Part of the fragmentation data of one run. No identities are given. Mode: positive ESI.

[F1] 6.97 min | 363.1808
m/z        Intensity
106.0368   46
114.9749   50
119.0697   46
136.9249   46
151.0985   59
152.0591   162
153.0697   131
157.0096   50
163.0721   53
163.9224   57
164.0784   35
168.0616   44
175.0108   55
189.1600   48
201.1528   44
215.0227   88
233.0370   44
243.0941   48
250.7700   44
251.0458   1000
252.0480   94
269.0561   33
283.1367   42
300.1464   46
322.6845   50
328.2626   35
343.1230   46
361.3654   37

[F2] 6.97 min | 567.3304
m/z        Intensity
97.1037    36
111.0712   33
111.1151   36
126.0416   32
133.0820   50
168.1054   35
173.1528   53
175.1294   32
178.1098   35
211.2044   52
221.1431   102
229.1495   46
265.1640   48
271.2559   46
279.1876   33
283.1313   32
315.2923   107
336.7668   33
371.2275   154
421.3384   33
487.3586   1000
488.3647   311
489.3658   81
552.3710   50
553.4293   277
554.4337   108
565.3622   40
567.3320   39

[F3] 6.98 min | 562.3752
m/z        Intensity
125.0903   75
131.0728   109
133.0826   106
137.0646   81
146.0970   156
168.1054   75
175.1286   125
187.7789   88
204.1514   78
219.1176   75
241.2069   84
259.8327   75
261.1354   78
283.1734   97
300.8495   94
342.4052   81
381.2375   81
465.3757   578
480.7094   78
482.4051   1000
483.2715   78
483.4069   103
484.4128   91
487.3641   78
540.4194   100
541.4178   94
559.3129   78
562.3755   125

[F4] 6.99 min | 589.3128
m/z        Intensity
102.0681   336
124.0802   508
133.0849   1000
142.9358   320
144.0739   353
146.0925   328
155.0988   344
166.0907   311
168.1041   500
177.1140   336
199.1226   369
221.1403   353
225.1017   320
228.9149   238
254.1388   344
265.1702   320
276.1631   230
283.2692   271
292.8412   254
376.9255   287
387.4114   271
469.3454   246
485.3408   393
510.4268   262
546.3521   467
551.3622   279
569.3700   443
587.2781   246

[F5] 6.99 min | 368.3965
m/z        Intensity
111.1127   241
112.0498   313
126.9630   289
149.1341   241
159.9680   253
161.0991   277
183.1035   265
200.0786   229
216.0023   277
285.1276   229
298.1727   265
303.1492   229
324.1614   241
327.0853   229
332.2726   241
338.3836   374
339.1649   361
341.1645   265
344.2076   277
345.2145   253
350.3718   783
358.2079   277
366.1398   1000
366.3734   397

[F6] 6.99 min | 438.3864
m/z        Intensity
111.1140   34
117.0909   46
130.0800   33
133.0863   253
145.0520   24
147.1209   24
151.0936   69
177.1128   112
178.1205   29
183.2093   37
184.0652   27
195.1214   50
227.2386   69
239.1495   631
240.1533   56
260.0027   30
271.2627   113
279.1977   26
315.2925   48
316.2882   30
333.2972   46
374.7979   29
421.3518   1000
422.2819   29
422.3547   256
423.3586   42
433.1903   27
436.3118   25

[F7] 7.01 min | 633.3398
m/z        Intensity
102.0674   469
124.0799   375
133.0845   677
146.0915   323
168.1030   281
176.0753   271
177.1120   1000
190.1278   281
197.0836   281
199.1231   302
212.1336   271
221.0515   281
239.0842   292
243.1811   271
256.1254   271
265.0958   375
287.1736   302
297.1780   281
300.1913   344
311.2886   406
317.9558   292
322.1920   292
346.8492   333
444.3091   292
513.3907   385
524.8279   292
553.4328   292
631.3833   396

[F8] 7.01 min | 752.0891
m/z        Intensity
99.0807    270
101.0595   257
102.0670   291
115.0744   264
115.1112   649
116.1183   311
117.0919   743
133.0848   649
173.1509   1000
175.1328   480
177.1114   642
188.1061   318
207.7837   264
221.1372   270
231.1952   399
233.1744   426
265.1594   372
311.2921   784
365.1288   291
368.3870   399
386.3977   703
387.4062   351
408.3800   453
409.3871   304
743.0513   507
743.5522   392
744.0711   284
750.4886   264

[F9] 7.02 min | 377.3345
m/z        Intensity
89.0610    49
97.1006    85
99.1183    56
107.0712   54
113.1278   100
117.0905   112
125.1340   66
127.1463   71
133.0852   849
134.0909   105
135.0933   51
151.0959   250
152.0964   58
175.0953   63
177.1109   496
178.1118   95
183.2106   185
195.1224   1000
200.2164   63
227.2326   139
229.2429   54
250.0780   68
255.2342   248
271.2586   51
283.1248   66
335.2073   75
360.3672   51
361.2774   58

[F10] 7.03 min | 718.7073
m/z        Intensity
102.0663   54
115.1087   42
133.0853   87
146.0942   49
161.1153   43
168.1055   72
177.1094   51
184.0750   45
199.1238   70
221.1368   146
231.1971   56
232.1236   50
233.1719   48
234.1484   48
243.1498   56
265.1658   56
269.7195   52
311.2935   48
324.3536   45
338.3769   117
339.3796   55
350.3795   54
368.3854   168
369.3893   51
386.3977   1000
387.4019   388
388.4008   43
716.5230   62

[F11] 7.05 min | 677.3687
m/z        Intensity
118.0566   78
133.0859   306
168.1062   109
177.1127   251
221.1387   117
243.1493   106
252.1761   91
264.9208   85
265.1010   85
318.9455   88
331.1919   80
337.1016   130
338.3836   109
365.1407   101
368.3870   264
384.2351   91
386.3966   1000
387.4034   386
411.5002   80
497.3055   80
557.3982   241
558.4052   104
559.4026   83
563.3787   111
597.4488   145
673.5357   104
674.5096   96
675.4619   451

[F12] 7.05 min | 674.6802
m/z        Intensity
115.1133   194
117.0896   190
124.0798   152
133.0849   248
166.0898   200
168.1066   171
173.1541   508
174.1550   114
175.1304   117
177.1121   175
210.1155   143
221.1382   127
231.1936   235
249.2032   149
289.2324   267
309.1871   140
309.2281   124
338.3822   225
368.3905   165
386.3970   933
387.4031   244
388.4051   121
557.4010   355
575.4103   219
597.4467   140
655.4937   416
656.5045   194
672.5252   1000

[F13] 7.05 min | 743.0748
m/z        Intensity
102.0665   154
115.1111   566
117.0904   509
124.0804   258
133.0857   305
144.0764   326
173.1534   1000
174.1543   172
177.1119   193
221.1356   222
231.1958   638
233.1732   233
241.2007   219
269.7169   283
272.6948   219
289.2371   316
291.2129   179
298.7383   591
299.2319   215
311.2981   312
330.2394   208
330.7334   168
356.7828   226
357.2833   337
386.3987   316
395.3070   168
618.9728   190
711.0229   151

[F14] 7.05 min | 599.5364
m/z        Intensity
115.1455   85
117.0913   59
133.0866   101
157.1200   70
168.1106   62
175.1347   65
182.9931   62
186.0122   59
190.1100   70
199.1262   130
203.0195   65
206.7903   73
215.1353   70
230.1467   73
232.1249   70
233.1758   68
243.1499   70
251.1416   70
281.2076   59
283.2596   107
311.2557   1000
312.2551   245
325.1714   76
327.7650   59
335.1416   59
365.1191   59
389.1819   59
573.5170   62

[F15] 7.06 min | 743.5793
m/z        Intensity
115.1115   450
124.0793   290
133.0863   331
168.1106   195
173.1528   1000
174.1548   164
175.1322   160
177.1109   205
231.1955   481
232.1968   276
233.1754   488
243.1727   167
270.2170   201
272.1946   249
289.2354   160
291.2181   310
298.7386   293
299.2379   160
327.7628   369
347.2776   181
356.7861   184
357.2848   171
385.8039   314
386.4009   246
405.3101   174
408.3789   164
414.8299   270
452.8539   160

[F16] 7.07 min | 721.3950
m/z        Intensity
102.0695   270
117.0891   357
124.0814   413
133.0863   953
168.1044   564
173.1547   413
177.1143   826
199.1236   373
221.1365   572
233.1734   333
241.1946   389
243.1721   326
254.1393   333
265.1606   318
267.1681   262
269.7189   302
282.1914   318
295.6910   326
331.1743   310
359.7748   302
375.1968   294
386.3997   389
387.3970   278
407.4530   286
443.8492   294
601.4257   1000
620.4409   318
717.0063   341

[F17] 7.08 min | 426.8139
m/z        Intensity
99.0807    473
124.0829   227
157.1227   400
165.1644   218
175.0506   209
175.1317   527
203.1090   455
206.1402   682
215.1642   382
235.1634   573
236.1606   300
261.1549   227
291.2240   273
293.2043   491
293.7026   227
303.1991   236
324.2509   227
324.3229   400
331.2425   227
350.2491   218
387.7833   227
407.3055   409
414.6684   227
415.8113   573
416.3152   336
418.2914   1000
418.7899   527
419.2977   227

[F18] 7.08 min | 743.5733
m/z        Intensity
115.1120   318
117.0911   320
133.0861   154
157.1218   121
173.1527   1000
174.1575   190
175.1329   164
214.1494   121
231.1948   377
232.1962   236
233.1741   369
269.7194   113
270.2185   118
272.1936   118
289.2365   192
298.7409   277
299.2421   197
327.7614   138
328.2639   182
356.7852   205
357.2810   141
385.8038   167
386.4000   318
387.3981   136
405.3171   115
663.4700   136
740.6585   128
740.9669   118

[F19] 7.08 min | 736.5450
m/z        Intensity
115.1088   214
117.0907   1000
133.0844   219
173.1522   966
174.1514   219
175.1320   921
176.1375   185
221.1365   242
231.1935   202
233.1743   770
235.1870   225
235.8216   163
244.8271   180
289.2320   309
291.2126   578
318.9350   163
338.8279   169
349.2588   275
357.9935   174
360.0654   197
360.4239   191
386.3963   331
465.3359   185
621.4142   197
658.5067   365
660.5190   185
732.5720   242
734.5870   185

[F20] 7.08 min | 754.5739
m/z        Intensity
115.1107   95
117.0918   81
133.0849   25
173.1536   122
175.1333   59
219.1196   29
231.1940   75
315.2072   24
327.7581   34
386.3969   25
421.1828   29
427.2116   27
539.0423   24
567.0842   27
596.4739   27
693.1234   25
743.0565   50
743.5594   66
745.5419   36
751.0486   25
751.4935   57
751.5748   1000
751.7560   25
751.9958   34
752.0734   851
752.5040   51
752.5771   500
752.8118   37

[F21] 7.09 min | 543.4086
m/z        Intensity
111.0713   320
133.0885   493
137.0926   320
162.1354   320
175.1355   373
177.1159   387
188.1061   360
213.1657   333
215.1413   333
242.8402   320
243.1484   347
305.7003   347
430.6534   347
437.7666   333
469.2880   320
509.3711   333
515.3654   320
532.3884   760
532.8931   453
534.8804   573
535.3845   1000
535.8907   493
535.9863   440
537.3639   493
540.4388   387
540.7053   333
541.4041   733
541.8961   467

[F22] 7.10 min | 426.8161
m/z        Intensity
157.1221   693
158.1256   134
175.1277   185
177.1192   231
203.1114   177
206.1379   391
206.1677   126
215.1656   210
216.1647   168
231.0570   113
235.1602   437
257.2469   168
264.1807   214
273.2074   118
307.1433   122
310.1547   118
324.3231   143
347.1751   118
348.7624   134
407.3012   202
408.2282   126
409.3428   122
411.3553   139
415.8108   323
416.3120   319
418.2914   1000
418.7954   403
419.7950   151

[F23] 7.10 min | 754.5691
m/z        Intensity
102.0657   66
115.1118   84
117.0915   93
124.0792   42
133.0873   111
146.0922   29
155.1014   41
157.1154   33
173.1528   179
174.1533   29
175.1327   73
188.1028   30
231.1968   48
233.1710   33
265.1629   30
386.4008   33
427.2129   63
743.0632   84
743.5627   42
744.0558   31
745.5348   58
746.0846   30
751.4996   156
751.5724   1000
751.9808   42
752.0751   890
752.4957   100
752.5748   574

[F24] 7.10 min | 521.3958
m/z        Intensity
97.0626    182
102.0684   182
117.0902   149
131.0843   142
133.0854   561
177.1114   149
177.1560   176
199.1236   189
221.1410   216
283.1717   149
303.1576   155
321.1580   149
352.2501   149
356.1714   162
414.7679   392
430.9093   149
439.1570   203
444.2882   169
463.2649   155
467.2874   182
491.8586   169
493.8139   149
512.8739   372
513.3688   1000
513.7689   149
514.6932   169
515.3477   372
515.8506   277

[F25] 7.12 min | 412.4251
m/z        Intensity
95.0866    128
105.0671   169
111.1153   128
115.0731   128
117.0930   155
157.1249   176
159.1343   128
202.0661   128
216.1660   196
224.0470   162
233.1698   203
268.2678   135
285.2329   155
287.0961   142
287.2713   135
299.2173   155
323.2028   135
343.8601   149
350.3793   162
355.2002   189
368.2564   149
375.3176   135
383.2667   142
394.4015   1000
395.3659   149
395.4054   520
396.4194   243
397.4107   142

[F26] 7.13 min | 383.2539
m/z        Intensity
103.0781   47
107.0681   290
108.0704   44
124.9904   72
127.1472   55
145.0161   44
146.9835   47
161.0713   47
163.0759   57
166.9886   49
189.0316   47
203.0933   51
230.0594   55
230.1288   47
231.1100   59
232.1055   53
246.1322   55
249.0603   44
252.0784   53
303.2845   47
311.1891   44
335.2165   102
338.3795   51
350.3779   163
359.2547   47
366.3361   49
368.3870   1000
368.4510   47

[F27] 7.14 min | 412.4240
m/z        Intensity
93.0676    146
95.0827    152
109.1000   139
135.1118   172
181.9994   132
205.1867   132
239.1826   132
247.2500   139
264.2773   126
282.1609   252
284.2900   126
292.2698   166
295.2070   146
317.3321   139
329.3110   126
353.3478   139
364.0943   152
374.8285   146
377.3930   113
394.4052   1000
395.4081   298
396.4088   324
410.4040   172

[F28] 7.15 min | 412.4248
m/z        Intensity
137.1298   152
181.0967   152
182.1121   152
191.0707   152
191.1807   159
195.1236   138
282.1654   138
308.1488   123
309.2736   138
339.2708   138
369.1955   138
376.3995   123
379.2952   159
388.4686   152
394.4073   1000
395.4067   769

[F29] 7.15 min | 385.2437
m/z        Intensity
95.0825    163
107.0693   163
130.9750   170
172.0256   177
191.0240   199
207.0134   248
209.0365   248
210.1028   170
240.2415   163
247.0459   234
249.0414   156
251.0693   170
259.1410   170
275.1578   177
283.3154   170
297.1711   170
303.2880   255
305.0964   170
324.3668   206
338.3766   674
347.2972   163
350.3753   312
361.2339   163
362.1396   397
366.3902   170
368.3867   1000
369.3921   468
383.7343   255

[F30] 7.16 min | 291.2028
m/z        Intensity
90.0430    54
91.0476    52
94.0387    68
103.0548   92
116.0626   109
118.0410   155
120.9581   65
133.0637   236
134.0668   73
137.0568   90
161.0603   1000
162.0625   166
178.8748   68
179.0706   473
180.0743   52
228.0644   71

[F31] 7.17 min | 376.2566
m/z        Intensity
134.0623   234
154.0713   216
159.0629   225
167.0811   216
171.0387   225
173.1541   369
174.0856   414
187.1121   207
203.1113   1000
204.1129   207
209.0715   351
213.0822   504
219.0253   225
231.0921   567
232.0950   207
232.1276   387
243.1779   252
247.0797   198
249.0991   360
251.1039   198
253.0863   225
289.1284   694
303.1454   243
307.1445   288
311.1938   306
347.1668   459
348.1734   216
357.7677   234

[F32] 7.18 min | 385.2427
m/z        Intensity
107.0688   336
116.1162   146
116.9833   146
130.9795   168
152.0692   168
160.9857   161
162.9819   153
191.0209   168
202.1593   146
207.0186   153
207.0535   175
210.0999   168
232.1145   168
233.0682   190
241.1792   146
247.0489   175
259.1410   153
264.0672   270
325.2074   168
325.6862   182
338.3734   876
362.1382   153
366.2180   212
367.1442   270
367.3745   161
368.3885   1000
369.3933   365
383.3269   197

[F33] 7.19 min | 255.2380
m/z        Intensity
97.0997    156
98.0660    149
107.0840   285
109.1016   170
111.0809   128
111.1126   111
115.0746   288
121.1012   396
123.1164   299
125.0974   288
135.1171   556
136.1180   111
137.1298   118
139.1127   312
143.1034   153
149.1339   312
150.1367   122
153.1281   184
154.8670   104
163.1491   705
167.1420   340
181.1557   153
190.0032   146
195.1749   142
199.1656   128
219.2114   1000
237.2208   580
238.2231   139

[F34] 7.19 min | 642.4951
m/z        Intensity
102.0669   326
115.1107   382
124.0769   483
133.0861   854
134.0830   348
146.0906   360
155.0947   292
161.0677   337
168.1055   461
173.1522   989
177.1145   618
221.1431   292
250.1250   337
289.2351   506
308.1492   348
308.9869   315
324.1899   315
369.2566   326
374.2206   326
390.6739   315
397.2322   337
436.0376   326
439.2651   303
520.3010   315
543.3805   326
562.3708   1000
563.3692   517
599.3116   348

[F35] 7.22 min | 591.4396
m/z        Intensity
102.0672   286
124.0802   162
131.0700   66
133.0865   585
144.0749   80
146.0933   193
155.0986   210
161.0436   64
166.0894   66
168.1060   136
175.0929   69
177.1131   361
187.0939   69
188.1036   78
199.1242   180
210.1134   77
212.1325   70
219.1224   68
221.1380   199
232.1269   116
234.1241   61
243.1499   160
265.1635   185
309.1855   91
411.3604   1000
412.3644   336
413.3700   66
429.3699   125

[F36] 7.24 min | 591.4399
m/z        Intensity
102.0703   122
107.0819   91
110.1095   91
124.0799   166
132.0580   85
133.0870   307
146.0949   191
149.1317   135
155.0997   91
168.1098   154
175.1080   85
177.1110   364
203.1301   94
213.1019   97
218.0937   85
221.1350   157
258.1498   85
265.1588   107
279.8226   94
289.1648   85
305.8567   91
309.1964   91
314.8614   88
411.3590   1000
412.3662   226
413.3589   88
429.3664   129
459.2832   91

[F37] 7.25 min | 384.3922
m/z        Intensity
107.0744   104
130.9818   140
186.0449   90
257.9933   86
303.1360   81
350.3828   135
354.3720   113
364.2836   68
366.3673   86
367.3794   86
368.3894   1000
369.3920   306

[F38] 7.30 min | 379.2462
m/z        Intensity
79.0423    27
105.0334   91
128.0495   24
128.9690   24
129.0278   28
151.0497   42
156.8054   26
157.0295   24
176.0604   29
177.0670   87
178.0768   28
179.0803   26
195.0847   41
203.0742   209
204.0791   338
205.0825   76
206.0883   28
207.1021   38
232.0764   266
233.0798   123
250.0859   1000
251.0900   169
252.0930   49
269.0943   27
317.1550   28
319.1551   28
347.1712   32
360.2464   27

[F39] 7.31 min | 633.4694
m/z        Intensity
102.0683   226
117.0898   248
124.0809   312
133.0852   1000
146.0936   376
155.0977   350
168.1091   308
175.0979   316
177.1127   880
190.1207   222
199.1231   474
207.1336   128
210.1155   171
219.1216   132
221.1389   487
232.0731   132
232.1236   179
233.0720   150
243.1494   154
250.0851   214
254.1406   226
273.8616   158
309.1883   256
327.1973   171
353.2164   325
382.4117   201
400.4131   564
624.8880   154

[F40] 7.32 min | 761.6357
m/z        Intensity
117.0891   68
124.0792   44
131.0704   40
133.0862   138
146.0945   41
155.0965   75
168.1028   40
175.0978   36
177.1125   108
184.0741   60
190.1180   38
199.1247   66
219.1186   43
221.1387   60
232.1270   41
265.1624   49
295.6887   38
341.3441   37
352.3940   88
353.3950   48
382.4026   210
383.4090   83
400.4142   1000
401.4181   265
402.4162   44
461.8063   34
758.0239   40
758.5342   43

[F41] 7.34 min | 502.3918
m/z        Intensity
102.0679   472
111.0753   106
115.0772   106
117.0904   145
124.0811   308
133.0855   1000
146.0920   229
155.0080   123
155.0699   106
157.1067   106
164.1078   115
175.0978   106
177.1126   383
188.0977   119
190.1171   137
210.1113   110
213.7842   132
219.1223   128
227.8751   110
232.1296   123
234.1482   106
265.1662   242
267.1745   110
288.8603   123
353.2130   128
362.7209   106
396.2776   115
415.2188   119

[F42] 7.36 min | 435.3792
m/z        Intensity
97.0664    100
99.0845    109
115.0743   131
117.0899   633
124.0850   105
127.1478   244
133.0853   1000
134.0891   170
146.0954   105
157.1225   327
159.1367   109
173.1146   92
175.1342   240
176.1357   170
177.1122   711
178.1142   148
195.1212   175
197.2249   297
221.1382   231
239.1474   960
240.1523   227
285.2791   598
286.2764   153
286.3047   100
291.2080   131
293.2119   100
329.2979   122
391.3554   109

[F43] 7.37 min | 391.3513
m/z        Intensity
99.1162    36
107.0691   141
111.1164   52
113.1330   36
127.1500   69
128.1530   40
133.0859   857
136.1003   38
141.1641   78
142.1701   40
151.0974   136
153.1744   43
155.1780   58
173.1525   63
175.1347   60
177.1124   318
195.1232   1000
196.1261   152
196.1580   36
197.1210   33
197.2296   43
241.2478   47
285.2803   141
286.2812   52
295.2667   33
347.3111   72
354.4099   38
376.7516   36

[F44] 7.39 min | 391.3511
m/z        Intensity
89.0572    100
97.1018    92
107.0708   105
113.1320   83
115.0730   96
115.1122   109
117.0893   376
125.0904   114
127.1500   188
133.0856   865
141.1637   144
151.0955   109
173.1575   74
175.1350   166
177.1116   323
195.1223   1000
196.1249   231
197.2285   74
233.1637   92
233.1849   87
241.2566   122
251.0465   122
285.2733   240
295.2480   83
295.2761   100
299.0590   83
388.3970   83
389.2855   96

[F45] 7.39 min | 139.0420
m/z        Intensity
95.0478    70
121.0283   1000
122.0291   215
139.0384   236

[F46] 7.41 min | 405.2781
m/z        Intensity
171.1380   1000
172.1402   266
173.0491   73
173.1548   255
174.0911   102
185.1362   146
187.1229   70
203.1105   319
209.0716   123
210.0768   76
214.1528   149
231.0883   199
232.1324   146
237.1064   99
249.0997   105
271.1295   120
289.1284   202
307.1417   193
307.7579   88
329.1631   132
347.1752   187
385.3448   126
386.2928   85
391.3442   85
395.8228   105
397.2816   70
397.7817   99
402.3842   105

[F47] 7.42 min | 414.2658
m/z        Intensity
107.0682   407
114.9856   407
115.1093   741
141.0949   407
160.9880   518
162.9819   518
175.1005   426
189.0023   611
191.0224   648
246.1321   445
247.0481   1000
249.0665   630
251.0562   593
262.0698   555
275.0737   611
305.1024   426
306.0977   445
307.1048   463
336.3292   426
355.2055   426
361.1684   445
362.1337   962
363.1350   648
365.1495   833
366.4120   555
386.2811   426
412.4141   611
412.7571   518

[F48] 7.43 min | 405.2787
m/z        Intensity
115.1146   707
171.0387   320
174.0904   640
175.0888   320
183.0954   320
185.1321   560
194.1084   333
203.1109   920
209.0690   320
222.1435   360
229.0756   440
231.0861   1000
231.1432   320
231.1976   573
232.0903   320
237.1094   320
249.1006   507
260.1533   440
261.1548   347
271.1232   360
271.1966   333
289.1288   413
307.1395   547
347.1730   946
347.2602   320
388.1160   360
394.8070   480
397.2759   507

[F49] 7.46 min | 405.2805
m/z        Intensity
101.0575   356
115.0048   339
117.0930   339
155.0403   339
173.0859   559
173.1500   1000
174.1101   423
175.1347   339
185.1381   390
187.0686   423
191.0583   610
203.1115   813
214.1595   458
232.1365   661
249.1042   780
271.1227   627
272.6982   423
273.1843   491
289.1285   644
291.1425   441
321.1543   339
347.1750   780
347.2787   441
367.2193   339
376.7516   373
386.2961   356
386.3319   339
398.2949   508

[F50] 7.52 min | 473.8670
m/z        Intensity
115.0746   231
117.0911   202
157.1223   1000
159.1304   122
175.1340   272
177.1161   93
206.1400   285
215.1631   487
233.1752   375
243.1529   87
251.1839   115
253.1936   122
261.7075   183
264.1782   179
273.2078   93
290.7203   372
291.2150   93
293.2119   96
309.2187   106
319.7437   115
348.7694   125
371.2303   87
389.2878   106
424.3236   122
429.2823   96
447.3322   96
471.3639   670
472.3645   304

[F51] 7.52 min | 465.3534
m/z        Intensity
97.0674    85
115.0735   112
117.0911   487
157.1222   834
159.1375   127
166.1289   108
170.1583   93
175.1322   394
176.1369   135
195.1574   100
215.1653   147
216.1658   85
224.1665   143
233.1740   1000
265.1570   96
273.2038   108
291.2149   139
293.2206   154
309.2244   127
347.2363   96
349.2553   178
368.2694   131
387.2818   108
407.2937   197
445.2982   89
449.3831   120
450.3803   131
463.4141   96

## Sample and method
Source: Homo sapiens
Acquired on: maXis
Preparation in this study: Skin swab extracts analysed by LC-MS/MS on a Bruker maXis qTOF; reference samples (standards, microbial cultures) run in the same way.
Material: skin swab
Data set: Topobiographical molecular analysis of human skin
